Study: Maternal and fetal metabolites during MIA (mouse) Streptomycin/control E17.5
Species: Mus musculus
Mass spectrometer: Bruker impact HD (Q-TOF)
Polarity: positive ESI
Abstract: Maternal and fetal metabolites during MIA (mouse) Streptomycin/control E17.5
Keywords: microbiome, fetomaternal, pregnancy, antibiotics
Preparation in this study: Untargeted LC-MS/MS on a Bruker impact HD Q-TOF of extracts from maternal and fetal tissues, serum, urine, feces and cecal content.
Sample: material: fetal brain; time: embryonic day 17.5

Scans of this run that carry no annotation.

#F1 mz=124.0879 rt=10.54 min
123.0557 ... 21; 123.0941 ... 4; 123.9657 ... 7; 124.0453 ... 4; 124.0887 ... 100

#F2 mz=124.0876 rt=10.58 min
102.7988 ... 6; 124.0891 ... 100

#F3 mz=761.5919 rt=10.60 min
125.0011 ... 5; 146.9838 ... 5; 184.0751 ... 100; 185.0803 ... 6; 478.3323 ... 4; 552.5114 ... 2; 575.4935 ... 2; 577.5211 ... 8; 578.5234 ... 3; 698.4800 ... 3; 757.5590 ... 9; 758.5605 ... 16; 759.5689 ... 5; 761.5899 ... 15

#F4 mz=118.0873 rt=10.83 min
116.9721 ... 11; 117.0663 ... 4; 117.8432 ... 3; 117.9641 ... 9; 118.0868 ... 100

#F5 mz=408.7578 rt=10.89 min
130.9991 ... 61; 153.0271 ... 40; 163.0142 ... 39; 169.0174 ... 35; 170.9173 ... 32; 176.9864 ... 67; 181.0602 ... 46; 184.0785 ... 34; 185.0130 ... 39; 188.9881 ... 32; 195.0796 ... 38; 197.0868 ... 33; 209.0754 ... 40; 269.1029 ... 49; 332.1870 ... 51; 339.1805 ... 78; 345.3711 ... 34; 349.1867 ... 59; 351.1788 ... 37; 357.1979 ... 100; 395.7688 ... 39; 398.3534 ... 44

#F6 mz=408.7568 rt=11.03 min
86.0963 ... 100; 144.0126 ... 29; 163.0170 ... 55; 167.0508 ... 37; 174.9917 ... 62; 177.0002 ... 67; 184.0757 ... 53; 184.9864 ... 30; 189.0062 ... 57; 201.0445 ... 49; 219.0350 ... 44; 228.0957 ... 30; 270.9816 ... 36; 322.3629 ... 37; 331.1740 ... 75; 339.1833 ... 66; 354.1941 ... 52; 357.1898 ... 52; 358.2051 ... 46; 370.1967 ... 31; 395.7629 ... 30; 408.7620 ... 34

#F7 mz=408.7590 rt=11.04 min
126.9837 ... 38; 131.0025 ... 47; 143.0010 ... 100; 145.0168 ... 48; 170.9961 ... 42; 176.9875 ... 60; 189.0082 ... 65; 199.0226 ... 62; 201.0054 ... 52; 203.0323 ... 67; 205.7601 ... 43; 254.9956 ... 36; 272.9752 ... 35; 293.0782 ... 46; 339.1884 ... 52; 340.1820 ... 43; 341.1801 ... 70; 350.1867 ... 59; 354.2080 ... 72; 367.1915 ... 47; 389.2217 ... 47; 398.8461 ... 35

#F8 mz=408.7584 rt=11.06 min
77.0951 ... 32; 156.9662 ... 28; 163.0155 ... 47; 184.0779 ... 49; 186.0172 ... 28; 189.0090 ... 100; 191.0057 ... 43; 199.0011 ... 46; 211.1157 ... 34; 213.0439 ... 40; 214.0473 ... 37; 226.1871 ... 31; 229.0604 ... 33; 247.0638 ... 31; 270.0482 ... 32; 276.0133 ... 33; 308.7651 ... 33; 339.1879 ... 42; 340.1851 ... 54; 357.1880 ... 30; 367.2156 ... 55; 368.2044 ... 33

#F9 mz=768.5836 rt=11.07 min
86.0966 ... 16; 146.9830 ... 33; 184.0749 ... 100; 185.0794 ... 14; 577.5160 ... 14; 599.5107 ... 11; 624.5068 ... 11; 625.5247 ... 14; 629.5458 ... 18; 630.5528 ... 11; 709.5261 ... 17; 710.5242 ... 18; 723.4897 ... 14; 724.5089 ... 11; 756.5530 ... 18; 760.5837 ... 38; 761.5955 ... 10; 764.6030 ... 15; 765.5189 ... 10; 765.6041 ... 9; 766.5323 ... 12; 768.5841 ... 56

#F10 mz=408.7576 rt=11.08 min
86.0982 ... 53; 121.1003 ... 67; 143.0049 ... 35; 145.0248 ... 50; 155.0057 ... 33; 158.9960 ... 41; 163.0148 ... 100; 167.0337 ... 38; 170.9955 ... 35; 184.0645 ... 36; 189.0076 ... 62; 193.0166 ... 33; 211.0629 ... 35; 255.0731 ... 38; 264.2755 ... 62; 331.1852 ... 41; 339.1779 ... 35; 349.1995 ... 38; 355.1839 ... 45; 357.2044 ... 82; 406.3410 ... 38; 407.2500 ... 39

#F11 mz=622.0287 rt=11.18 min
115.9647 ... 9; 152.9790 ... 11; 162.9680 ... 14; 168.0025 ... 15; 243.9450 ... 16; 281.9529 ... 14; 289.9504 ... 9; 338.3205 ... 10; 351.9647 ... 10; 391.9908 ... 10; 393.9762 ... 10; 455.9912 ... 23; 476.0091 ... 24; 538.0461 ... 17; 540.0107 ... 23; 567.4322 ... 9; 573.3631 ... 12; 574.3896 ... 12; 619.3663 ... 74; 620.3670 ... 44; 620.4429 ... 14; 622.0360 ... 100

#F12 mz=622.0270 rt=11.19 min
89.0626 ... 7; 117.0919 ... 8; 137.1077 ... 8; 184.0770 ... 6; 185.9574 ... 5; 228.9135 ... 7; 287.9446 ... 7; 288.9312 ... 6; 292.0094 ... 6; 329.3153 ... 6; 334.9448 ... 5; 349.9788 ... 11; 410.4328 ... 7; 413.9790 ... 5; 507.2776 ... 5; 540.0052 ... 11; 560.5306 ... 7; 607.6266 ... 5; 619.3778 ... 49; 620.3547 ... 19; 620.3954 ... 8; 622.0259 ... 100

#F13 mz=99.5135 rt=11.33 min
88.0019 ... 52; 89.6890 ... 22; 97.0113 ... 99; 99.5135 ... 100

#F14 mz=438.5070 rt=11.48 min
163.0188 ... 3; 169.0067 ... 3; 171.0250 ... 4; 174.9897 ... 7; 181.0373 ... 5; 183.0686 ... 3; 184.0777 ... 3; 185.0080 ... 4; 242.2892 ... 3; 242.7325 ... 3; 331.1819 ... 8; 347.1752 ... 3; 349.1946 ... 8; 367.2014 ... 8; 372.2137 ... 3; 396.7329 ... 4; 396.9863 ... 3; 404.7527 ... 3; 405.2752 ... 4; 405.7508 ... 8; 417.2411 ... 4; 438.5042 ... 100

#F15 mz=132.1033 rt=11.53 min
85.8875 ... 8; 86.0968 ... 100; 87.1005 ... 9; 97.0094 ... 22; 98.0044 ... 14; 100.0077 ... 10; 101.0142 ... 11; 106.0195 ... 18; 106.9971 ... 11; 109.8484 ... 8; 111.0217 ... 64; 112.0183 ... 12; 115.9669 ... 7; 116.0427 ... 13; 117.8503 ... 5; 120.0234 ... 12; 121.9603 ... 7; 132.1008 ... 100

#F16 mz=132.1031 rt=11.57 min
86.0959 ... 100; 87.0869 ... 12; 97.0122 ... 13; 101.0142 ... 21; 106.0134 ... 13; 107.0140 ... 8; 108.9568 ... 6; 109.0138 ... 10; 110.9776 ... 12; 111.0189 ... 63; 112.0181 ... 11; 115.9621 ... 8; 116.9713 ... 6; 120.0266 ... 10; 121.0276 ... 9; 121.9665 ... 4; 132.1011 ... 99

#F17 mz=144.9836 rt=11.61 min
99.0474 ... 5; 117.9599 ... 9; 117.9833 ... 6; 121.9669 ... 100; 123.9638 ... 12; 128.0736 ... 5; 131.9603 ... 4; 132.0618 ... 4; 132.9631 ... 7; 133.9637 ... 3; 135.9684 ... 4; 144.9853 ... 53

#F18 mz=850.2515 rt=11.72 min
184.0768 ... 64; 223.0670 ... 39; 225.0436 ... 46; 281.0541 ... 19; 283.0311 ... 18; 285.0100 ... 61; 299.0650 ... 62; 300.0652 ... 19; 355.0714 ... 100; 356.0738 ... 37; 357.0675 ... 30; 359.0303 ... 66; 371.1010 ... 88; 372.1084 ... 24; 373.1083 ... 22; 445.1205 ... 49; 446.1278 ... 27; 519.1425 ... 18; 782.5765 ... 36; 783.5760 ... 27; 808.0103 ... 24; 850.2492 ... 47

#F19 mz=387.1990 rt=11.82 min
81.0722 ... 7; 83.0826 ... 6; 131.0874 ... 6; 160.0318 ... 6; 232.1024 ... 8; 247.2664 ... 4; 283.1463 ... 11; 320.8654 ... 4; 331.3068 ... 8; 368.2580 ... 6; 385.2201 ... 4; 385.2534 ... 26; 385.2954 ... 8; 387.2007 ... 100

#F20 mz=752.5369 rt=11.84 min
86.0968 ... 15; 107.0862 ... 8; 119.0880 ... 11; 133.1013 ... 10; 146.9829 ... 50; 184.0737 ... 96; 292.3012 ... 12; 361.2761 ... 63; 362.2742 ... 14; 387.2897 ... 19; 390.2762 ... 29; 484.2843 ... 9; 551.5031 ... 29; 552.5070 ... 8; 573.4858 ... 29; 574.4938 ... 8; 609.5280 ... 22; 610.5253 ... 11; 651.5345 ... 10; 697.4795 ... 29; 748.6119 ... 9; 750.5438 ... 100

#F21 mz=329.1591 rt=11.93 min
81.0709 ... 15; 98.9864 ... 12; 113.0956 ... 12; 120.0175 ... 9; 178.9278 ... 11; 220.8745 ... 9; 225.1165 ... 8; 234.9106 ... 10; 236.9011 ... 8; 246.8795 ... 12; 248.9059 ... 7; 253.9128 ... 14; 260.8764 ... 9; 262.8993 ... 5; 263.9011 ... 11; 283.1728 ... 12; 284.1560 ... 9; 286.3166 ... 7; 304.9326 ... 9; 327.2462 ... 12; 329.1601 ... 100

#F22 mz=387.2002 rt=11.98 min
109.1033 ... 4; 209.9525 ... 5; 295.1911 ... 7; 326.7386 ... 9; 336.8912 ... 4; 339.3411 ... 4; 341.2003 ... 9; 343.0005 ... 8; 385.2200 ... 7; 385.2598 ... 51; 385.3991 ... 5; 387.2020 ... 100

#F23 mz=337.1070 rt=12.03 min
151.0967 ... 7; 230.0018 ... 5; 290.8736 ... 5; 293.2975 ... 7; 303.2428 ... 5; 319.2008 ... 4; 321.3282 ... 5; 330.9719 ... 8; 335.2261 ... 23; 335.2543 ... 7; 337.1023 ... 100

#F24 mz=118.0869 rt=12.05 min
98.9512 ... 4; 118.0870 ... 100

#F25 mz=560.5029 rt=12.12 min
103.1075 ... 1; 161.1316 ... 1; 184.0760 ... 1; 225.1271 ... 1; 282.2745 ... 1; 299.3034 ... 1; 300.0420 ... 1; 310.3126 ... 1; 312.3123 ... 1; 341.1956 ... 1; 361.2081 ... 1; 368.3530 ... 1; 371.2445 ... 1; 411.6699 ... 1; 469.3158 ... 1; 515.3185 ... 1; 516.3283 ... 1; 528.4965 ... 1; 535.0551 ... 1; 553.0807 ... 1; 557.4850 ... 1; 560.5037 ... 100

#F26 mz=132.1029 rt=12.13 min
86.0965 ... 100; 87.1011 ... 11; 89.0049 ... 10; 97.0096 ... 9; 98.0042 ... 10; 107.0133 ... 12; 107.9495 ... 5; 109.0191 ... 11; 110.0116 ... 10; 111.0215 ... 37; 112.0074 ... 11; 112.1486 ... 11; 120.0284 ... 17; 124.8399 ... 10; 132.1050 ... 76

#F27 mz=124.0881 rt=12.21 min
115.9652 ... 1; 124.0876 ... 100

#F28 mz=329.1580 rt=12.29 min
90.0492 ... 12; 90.9773 ... 9; 120.0071 ... 9; 172.1072 ... 14; 201.8902 ... 8; 205.8837 ... 11; 212.8920 ... 14; 218.8563 ... 8; 231.8642 ... 9; 235.8979 ... 10; 238.1815 ... 11; 246.8223 ... 8; 257.7474 ... 11; 260.8912 ... 10; 280.9845 ... 9; 281.9055 ... 31; 282.2845 ... 10; 283.1491 ... 19; 285.1315 ... 11; 286.9009 ... 8; 310.3179 ... 9; 329.1586 ... 100

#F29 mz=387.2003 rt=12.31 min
206.8722 ... 7; 216.9196 ... 4; 241.1166 ... 9; 314.1801 ... 7; 341.1458 ... 6; 341.1930 ... 8; 342.1747 ... 5; 346.9857 ... 8; 358.8820 ... 6; 383.0221 ... 4; 385.2605 ... 57; 387.2024 ... 100

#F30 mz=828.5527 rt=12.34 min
146.9819 ... 23; 184.0727 ... 30; 185.0731 ... 6; 187.0134 ... 6; 207.9998 ... 9; 261.1677 ... 6; 551.5209 ... 6; 623.5027 ... 6; 624.5118 ... 6; 627.5376 ... 10; 645.4873 ... 31; 646.4902 ... 21; 649.5116 ... 11; 756.5533 ... 11; 757.5523 ... 9; 769.4751 ... 34; 770.4888 ... 24; 771.4838 ... 6; 773.5093 ... 9; 824.5666 ... 11; 825.6270 ... 7; 828.5447 ... 100

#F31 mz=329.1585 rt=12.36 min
97.0663 ... 10; 181.0867 ... 10; 190.8991 ... 8; 212.8759 ... 8; 223.8633 ... 8; 235.8976 ... 18; 240.8771 ... 9; 245.8757 ... 8; 253.9132 ... 11; 263.8809 ... 14; 266.8675 ... 6; 266.8954 ... 6; 267.8777 ... 6; 281.8976 ... 25; 282.9016 ... 7; 283.1491 ... 9; 284.1553 ... 6; 286.3046 ... 9; 287.8973 ... 6; 290.8284 ... 7; 327.2196 ... 7; 329.1573 ... 100

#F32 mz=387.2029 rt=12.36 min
133.0062 ... 4; 188.9996 ... 7; 253.1775 ... 4; 277.9950 ... 5; 299.0729 ... 6; 341.1970 ... 8; 343.2916 ... 6; 348.0049 ... 5; 366.2692 ... 4; 385.1573 ... 4; 385.2576 ... 39; 385.2968 ... 21; 387.1985 ... 100

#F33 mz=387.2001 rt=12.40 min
154.0818 ... 9; 177.9250 ... 9; 184.8895 ... 6; 209.0233 ... 5; 210.0797 ... 8; 280.0877 ... 4; 285.1567 ... 5; 341.1989 ... 9; 373.0566 ... 10; 385.1361 ... 14; 385.2031 ... 10; 385.2577 ... 65; 385.2964 ... 21; 385.3421 ... 4; 387.1997 ... 100

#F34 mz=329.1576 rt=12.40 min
149.0590 ... 5; 189.0399 ... 6; 216.8837 ... 9; 217.8774 ... 7; 224.8997 ... 6; 231.8801 ... 8; 239.8618 ... 7; 241.0701 ... 6; 249.2204 ... 7; 257.8875 ... 7; 258.8824 ... 10; 263.8852 ... 15; 273.1389 ... 12; 281.9036 ... 20; 283.1569 ... 15; 296.1912 ... 9; 304.9174 ... 7; 305.6828 ... 8; 326.8983 ... 6; 327.2530 ... 11; 327.3970 ... 6; 329.1588 ... 100

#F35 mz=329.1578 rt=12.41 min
165.0662 ... 5; 192.8773 ... 11; 194.8687 ... 13; 217.1144 ... 11; 230.8920 ... 16; 236.8945 ... 9; 237.8994 ... 9; 240.0891 ... 11; 253.9017 ... 12; 258.8865 ... 24; 263.8906 ... 20; 281.9029 ... 9; 282.8982 ... 11; 284.1332 ... 7; 286.3200 ... 13; 286.8930 ... 8; 289.1437 ... 11; 327.1326 ... 11; 329.1600 ... 100

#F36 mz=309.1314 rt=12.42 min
80.9482 ... 6; 90.9743 ... 4; 97.0669 ... 9; 174.0314 ... 11; 178.0833 ... 12; 192.9548 ... 6; 263.1225 ... 6; 267.0559 ... 6; 268.3110 ... 10; 286.0245 ... 9; 309.1331 ... 100

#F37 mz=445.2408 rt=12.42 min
95.0857 ... 4; 125.0257 ... 4; 149.0624 ... 3; 161.0060 ... 4; 185.9901 ... 4; 208.8886 ... 4; 213.0466 ... 4; 215.0110 ... 4; 225.1075 ... 4; 228.0387 ... 6; 239.1414 ... 4; 249.9495 ... 4; 385.1747 ... 5; 389.2080 ... 4; 399.2343 ... 9; 400.2499 ... 5; 401.2219 ... 5; 403.7291 ... 4; 438.9979 ... 4; 443.3039 ... 6; 443.3395 ... 18; 445.2414 ... 100

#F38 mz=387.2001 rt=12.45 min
82.9475 ... 2; 193.7963 ... 6; 253.9738 ... 4; 296.9882 ... 3; 322.9753 ... 4; 339.3504 ... 4; 341.1974 ... 13; 342.1737 ... 4; 342.9181 ... 6; 345.1740 ... 4; 358.7098 ... 5; 385.0969 ... 2; 385.2024 ... 6; 385.2634 ... 50; 385.2936 ... 25; 387.2021 ... 100

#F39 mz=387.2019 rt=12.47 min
82.9477 ... 4; 199.1324 ... 5; 216.9236 ... 21; 283.1628 ... 7; 297.9655 ... 6; 341.2022 ... 11; 342.1943 ... 5; 384.6647 ... 8; 385.1712 ... 10; 385.2166 ... 15; 385.2575 ... 36; 385.3005 ... 23; 385.3513 ... 4; 387.2039 ... 100

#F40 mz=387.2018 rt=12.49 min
82.9461 ... 10; 211.0692 ... 10; 217.0715 ... 10; 219.0898 ... 7; 268.9825 ... 9; 305.9874 ... 11; 341.1935 ... 12; 343.1964 ... 9; 344.0916 ... 6; 344.2570 ... 10; 346.0139 ... 14; 351.2215 ... 13; 369.1948 ... 7; 381.9846 ... 6; 384.4651 ... 10; 385.1443 ... 9; 385.2168 ... 12; 385.2602 ... 90; 385.2910 ... 49; 387.2005 ... 100

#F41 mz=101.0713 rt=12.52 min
100.5100 ... 14; 101.0713 ... 100

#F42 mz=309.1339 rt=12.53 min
82.9456 ... 10; 111.0433 ... 12; 151.0992 ... 9; 196.0992 ... 8; 224.2249 ... 7; 247.2474 ... 8; 249.1506 ... 8; 250.0517 ... 8; 250.2543 ... 8; 258.9108 ... 12; 261.9750 ... 5; 302.9574 ... 12; 309.1342 ... 100

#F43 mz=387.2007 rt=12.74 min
216.9040 ... 3; 218.9262 ... 3; 220.8699 ... 2; 224.1048 ... 4; 299.1549 ... 3; 329.0040 ... 3; 339.3406 ... 3; 341.1794 ... 6; 341.2007 ... 7; 345.0178 ... 5; 384.9923 ... 2; 385.0385 ... 4; 385.1974 ... 6; 385.2553 ... 38; 385.2938 ... 11; 387.1995 ... 100

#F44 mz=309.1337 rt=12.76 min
117.8700 ... 16; 233.0973 ... 9; 241.9966 ... 17; 253.1069 ... 13; 270.2859 ... 13; 302.8732 ... 5; 307.0837 ... 6; 309.1364 ... 100

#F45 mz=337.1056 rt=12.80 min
117.9599 ... 4; 123.0453 ... 7; 135.0029 ... 7; 140.0107 ... 10; 151.0960 ... 6; 224.9950 ... 5; 277.1532 ... 6; 324.7464 ... 3; 329.9641 ... 7; 335.2228 ... 7; 337.1037 ... 100

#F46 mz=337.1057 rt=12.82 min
110.9589 ... 12; 134.9993 ... 17; 180.0800 ... 10; 185.0056 ... 11; 210.0841 ... 6; 213.0393 ... 11; 263.9927 ... 8; 289.1838 ... 8; 296.1224 ... 6; 301.1802 ... 10; 306.8647 ... 5; 333.8726 ... 7; 335.0974 ... 7; 335.2151 ... 13; 337.1072 ... 100

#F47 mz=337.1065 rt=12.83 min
115.9673 ... 9; 204.9872 ... 7; 237.1167 ... 6; 257.2315 ... 5; 266.9839 ... 5; 283.1313 ... 4; 288.9871 ... 8; 291.1348 ... 8; 304.8421 ... 6; 325.2443 ... 9; 333.9027 ... 6; 335.1693 ... 6; 335.2220 ... 34; 335.2790 ... 5; 337.1071 ... 100

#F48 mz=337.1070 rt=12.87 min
114.9829 ... 14; 157.1268 ... 35; 184.8840 ... 8; 209.0102 ... 5; 296.3226 ... 10; 312.9010 ... 8; 319.1806 ... 8; 335.2299 ... 14; 335.3043 ... 5; 337.1072 ... 100

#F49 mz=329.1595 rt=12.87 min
90.9771 ... 11; 135.0029 ... 7; 158.9630 ... 5; 162.9100 ... 6; 192.9023 ... 8; 222.8650 ... 16; 225.1272 ... 6; 236.8929 ... 6; 244.8906 ... 6; 245.8698 ... 12; 258.9501 ... 5; 263.8940 ... 13; 268.3084 ... 5; 281.9168 ... 8; 282.9077 ... 8; 283.8752 ... 5; 286.3098 ... 11; 286.9100 ... 6; 310.2964 ... 5; 327.2447 ... 6; 327.3764 ... 9; 329.1564 ... 100

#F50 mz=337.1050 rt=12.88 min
109.9683 ... 9; 110.1025 ... 10; 113.1224 ... 10; 122.0014 ... 9; 135.0081 ... 12; 169.9895 ... 8; 175.1476 ... 7; 203.0103 ... 6; 203.0453 ... 10; 204.0556 ... 8; 269.9026 ... 6; 298.3180 ... 8; 323.0186 ... 8; 335.1452 ... 8; 335.2151 ... 11; 337.1081 ... 100

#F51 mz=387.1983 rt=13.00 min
80.9481 ... 4; 155.0724 ... 3; 168.0788 ... 2; 170.1069 ... 4; 188.9261 ... 5; 218.9250 ... 6; 295.1761 ... 4; 339.3406 ... 4; 341.1570 ... 4; 341.1987 ... 12; 344.9622 ... 3; 345.0363 ... 4; 381.2014 ... 5; 385.2220 ... 12; 385.2608 ... 33; 387.1990 ... 100

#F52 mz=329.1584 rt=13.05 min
90.9774 ... 29; 96.0460 ... 7; 135.0062 ... 13; 158.9456 ... 7; 195.0899 ... 7; 208.9138 ... 9; 212.8839 ... 8; 228.8953 ... 8; 262.9041 ... 6; 263.8945 ... 10; 284.8238 ... 8; 286.3176 ... 7; 286.9878 ... 16; 287.9012 ... 6; 288.0917 ... 7; 288.2166 ... 7; 288.9119 ... 7; 323.9726 ... 9; 327.1596 ... 8; 327.2239 ... 7; 327.2464 ... 7; 329.1565 ... 100

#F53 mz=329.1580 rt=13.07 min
90.9755 ... 15; 116.9744 ... 8; 128.9643 ... 6; 132.9651 ... 6; 142.1314 ... 7; 162.9814 ... 9; 185.1335 ... 7; 197.0131 ... 6; 204.9908 ... 5; 212.8756 ... 5; 219.9027 ... 7; 222.8640 ... 6; 234.8992 ... 7; 235.8944 ... 8; 245.8696 ... 7; 261.0768 ... 5; 263.8908 ... 11; 281.8959 ... 5; 282.8953 ... 6; 286.3114 ... 8; 303.9888 ... 7; 329.1561 ... 100

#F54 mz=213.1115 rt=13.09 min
97.0983 ... 7; 122.0960 ... 5; 130.0879 ... 100; 170.1929 ... 11; 172.1306 ... 10; 213.1128 ... 90

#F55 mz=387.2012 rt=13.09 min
216.1481 ... 5; 216.9719 ... 6; 283.1538 ... 7; 286.1404 ... 4; 302.8258 ... 3; 303.0107 ... 5; 339.2163 ... 4; 341.1986 ... 17; 364.1019 ... 5; 385.1209 ... 7; 385.1953 ... 4; 385.2741 ... 39; 387.2014 ... 100

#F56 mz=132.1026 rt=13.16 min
86.0961 ... 71; 90.0502 ... 14; 90.9785 ... 13; 97.0105 ... 12; 98.8971 ... 13; 107.0125 ... 10; 110.0153 ... 41; 111.0211 ... 14; 121.9668 ... 30; 132.1005 ... 100

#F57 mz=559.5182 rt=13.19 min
238.1561 ... 1; 284.8127 ... 1; 294.2055 ... 1; 294.2633 ... 1; 306.6977 ... 1; 308.3119 ... 1; 388.9409 ... 1; 399.8619 ... 1; 430.3704 ... 1; 439.8846 ... 1; 457.2815 ... 1; 493.1056 ... 1; 503.2521 ... 1; 512.9153 ... 1; 515.3185 ... 3; 516.3139 ... 1; 539.6851 ... 2; 550.1693 ... 1; 555.3553 ... 1; 556.9396 ... 1; 557.3538 ... 1; 559.5168 ... 100

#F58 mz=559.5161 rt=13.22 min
87.0447 ... 2; 133.0904 ... 1; 156.9355 ... 1; 212.0165 ... 1; 218.9717 ... 1; 251.2215 ... 1; 369.1938 ... 1; 415.2416 ... 1; 435.1118 ... 1; 440.9865 ... 1; 462.4230 ... 1; 515.3173 ... 1; 516.3171 ... 1; 518.5570 ... 1; 539.4023 ... 1; 544.6941 ... 1; 556.3351 ... 1; 556.3781 ... 2; 556.4786 ... 1; 557.3385 ... 1; 557.6495 ... 2; 559.5195 ... 100

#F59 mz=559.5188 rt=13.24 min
87.0453 ... 2; 100.0812 ... 1; 184.8980 ... 1; 188.1616 ... 1; 216.9220 ... 1; 304.2691 ... 1; 388.4009 ... 1; 446.1612 ... 1; 461.4958 ... 1; 467.3539 ... 1; 469.3130 ... 1; 515.3209 ... 2; 516.3165 ... 1; 516.7258 ... 1; 519.3252 ... 1; 526.4716 ... 1; 547.9841 ... 1; 556.2770 ... 1; 556.3618 ... 1; 556.8995 ... 1; 557.3397 ... 1; 559.5168 ... 100

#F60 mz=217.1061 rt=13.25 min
80.9473 ... 22; 90.9773 ... 9; 151.9397 ... 8; 174.1118 ... 13; 217.1081 ... 100
